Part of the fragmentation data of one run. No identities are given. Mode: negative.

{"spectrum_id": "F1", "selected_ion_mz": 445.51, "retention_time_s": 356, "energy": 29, "msms": [[191.03,12],[295.25,5],[313.20,100],[314.22,22],[331.35,19],[332.38,4],[415.44,40],[416.45,12],[427.39,14],[428.40,5]]}

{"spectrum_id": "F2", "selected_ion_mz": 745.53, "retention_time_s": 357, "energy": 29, "msms": [[249.20,30],[255.22,82],[256.20,9],[277.08,59],[279.15,100],[280.12,19],[391.26,12],[415.26,33],[416.23,5],[465.39,7],[483.41,7],[484.47,3],[485.20,3],[489.36,18],[490.33,3],[507.34,17],[508.43,2],[513.09,7],[655.69,7],[743.67,17],[745.87,4]]}

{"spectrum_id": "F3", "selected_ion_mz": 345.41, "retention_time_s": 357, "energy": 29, "msms": [[313.27,100],[314.23,23],[331.31,28],[332.31,8]]}

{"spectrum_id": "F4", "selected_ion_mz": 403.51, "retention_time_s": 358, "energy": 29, "msms": [[148.86,11],[313.35,82],[314.35,17],[331.33,16],[332.47,4],[387.35,100],[388.35,33]]}

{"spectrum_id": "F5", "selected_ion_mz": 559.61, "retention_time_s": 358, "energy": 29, "msms": [[427.36,100],[428.41,31]]}

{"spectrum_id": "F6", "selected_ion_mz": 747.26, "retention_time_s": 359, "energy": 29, "msms": [[249.05,7],[251.11,55],[255.12,6],[277.13,100],[279.18,15],[415.40,3],[487.12,5],[513.14,7]]}

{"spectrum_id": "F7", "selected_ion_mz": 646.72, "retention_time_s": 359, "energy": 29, "msms": [[237.24,4],[263.25,19],[264.23,3],[347.44,9],[348.48,3],[364.47,32],[365.34,42],[366.41,9],[390.44,79],[391.55,22],[392.63,2],[406.40,13],[407.44,4],[598.75,10],[599.80,5],[614.75,23],[615.79,15],[616.79,60],[617.83,24],[627.65,100],[628.64,57],[629.74,19]]}

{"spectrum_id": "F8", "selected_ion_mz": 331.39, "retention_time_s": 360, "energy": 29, "msms": [[313.37,100],[314.31,21],[331.25,26]]}

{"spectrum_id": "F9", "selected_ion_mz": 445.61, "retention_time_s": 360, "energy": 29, "msms": [[190.97,12],[295.34,5],[313.28,100],[314.31,20],[331.22,17],[332.40,5],[415.31,39],[416.45,13],[427.40,13],[428.48,4]]}

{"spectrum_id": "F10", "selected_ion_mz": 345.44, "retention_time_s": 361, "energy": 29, "msms": [[313.27,100],[314.26,23],[331.28,28],[332.30,8]]}

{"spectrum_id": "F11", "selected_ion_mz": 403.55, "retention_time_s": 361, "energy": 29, "msms": [[148.88,11],[313.26,82],[314.35,18],[331.33,17],[332.40,4],[385.36,2],[387.25,100],[388.30,32]]}

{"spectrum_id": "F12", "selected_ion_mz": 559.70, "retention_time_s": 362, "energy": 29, "msms": [[427.50,100],[428.46,32],[559.60,2]]}

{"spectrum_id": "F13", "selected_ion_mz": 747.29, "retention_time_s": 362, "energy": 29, "msms": [[249.18,16],[251.15,51],[277.16,100],[279.15,39],[485.32,2],[487.16,5],[511.49,6],[513.27,8],[515.17,3],[655.65,4]]}

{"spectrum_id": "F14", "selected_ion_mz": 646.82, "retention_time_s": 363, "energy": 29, "msms": [[237.25,4],[263.23,14],[347.39,6],[364.43,23],[365.37,33],[366.41,10],[390.42,58],[391.44,15],[392.43,3],[406.41,12],[598.68,9],[599.83,3],[614.74,17],[615.90,13],[616.84,44],[617.76,18],[627.63,100],[628.67,55],[629.70,21]]}

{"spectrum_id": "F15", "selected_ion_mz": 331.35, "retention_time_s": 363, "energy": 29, "msms": [[313.38,100],[314.35,20],[331.33,25]]}

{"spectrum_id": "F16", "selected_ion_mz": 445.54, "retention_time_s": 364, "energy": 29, "msms": [[190.95,12],[295.37,5],[313.36,100],[314.36,18],[331.32,18],[332.51,4],[415.38,38],[416.36,13],[427.46,14],[428.43,5]]}

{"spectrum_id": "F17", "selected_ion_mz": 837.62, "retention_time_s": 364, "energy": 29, "msms": [[559.44,100],[560.46,23],[577.44,3]]}

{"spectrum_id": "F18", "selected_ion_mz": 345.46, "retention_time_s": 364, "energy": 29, "msms": [[313.32,100],[314.29,23],[331.33,28],[332.47,7]]}

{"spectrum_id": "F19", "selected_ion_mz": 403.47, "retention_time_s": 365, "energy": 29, "msms": [[148.88,10],[313.32,81],[314.32,20],[331.25,16],[332.28,4],[385.38,2],[387.31,100],[388.34,32]]}

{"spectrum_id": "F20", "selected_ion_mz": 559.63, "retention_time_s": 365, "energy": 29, "msms": [[427.47,100],[428.52,33]]}

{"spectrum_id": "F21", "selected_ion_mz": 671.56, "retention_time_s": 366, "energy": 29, "msms": [[255.11,70],[256.17,3],[279.20,34],[391.21,100],[392.29,4],[409.20,60],[410.26,3],[415.28,31],[433.40,8]]}

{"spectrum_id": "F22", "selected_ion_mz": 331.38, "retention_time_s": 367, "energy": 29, "msms": [[313.37,100],[314.35,19],[331.36,24]]}

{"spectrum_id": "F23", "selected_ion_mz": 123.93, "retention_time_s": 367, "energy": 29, "msms": [[59.72,7],[61.72,25],[79.68,28],[90.81,39],[104.93,5],[123.76,100]]}

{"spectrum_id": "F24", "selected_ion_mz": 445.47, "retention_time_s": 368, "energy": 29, "msms": [[176.90,3],[191.05,12],[295.20,5],[313.21,100],[314.32,23],[331.26,18],[332.21,5],[415.43,41],[416.44,12],[427.33,15],[428.51,5]]}

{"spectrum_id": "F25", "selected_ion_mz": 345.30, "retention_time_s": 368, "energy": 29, "msms": [[313.30,100],[314.34,23],[331.26,28],[332.35,7]]}

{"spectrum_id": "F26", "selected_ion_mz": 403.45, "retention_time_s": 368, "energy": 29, "msms": [[148.78,12],[313.33,79],[314.32,17],[331.27,15],[332.31,3],[385.35,2],[387.39,100],[388.44,26]]}

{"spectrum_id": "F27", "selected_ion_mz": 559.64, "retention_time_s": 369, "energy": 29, "msms": [[427.40,100],[428.40,32]]}

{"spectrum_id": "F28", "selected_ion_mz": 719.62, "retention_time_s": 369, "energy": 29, "msms": [[255.16,6],[391.33,3],[483.35,100],[484.35,13],[627.61,30],[628.65,22],[629.66,8],[701.76,3],[702.83,3]]}

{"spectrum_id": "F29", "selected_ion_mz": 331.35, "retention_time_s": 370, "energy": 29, "msms": [[313.30,100],[314.25,23],[331.25,25]]}

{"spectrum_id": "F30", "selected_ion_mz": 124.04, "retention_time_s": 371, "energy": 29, "msms": [[59.66,8],[61.65,51],[68.95,2],[78.84,8],[79.62,36],[80.92,4],[90.84,53],[94.95,3],[96.74,7],[104.92,14],[105.93,1],[106.89,1],[108.90,2],[123.74,100]]}

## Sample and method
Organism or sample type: Nicotiana tabacum
Preparation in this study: Lyophilized leaf (6 mg) extracted in methanol with recovery standards on a MicroLab STAR system; split for LC and GC. LC-MS on Thermo LTQ in positive and negative ion modes.
Strain: White Burley
Method: LC-MS negative ion mode, Thermo LTQ
Material: leaf
Dataset: M-CMV infected Nicotiana tabacum
Repository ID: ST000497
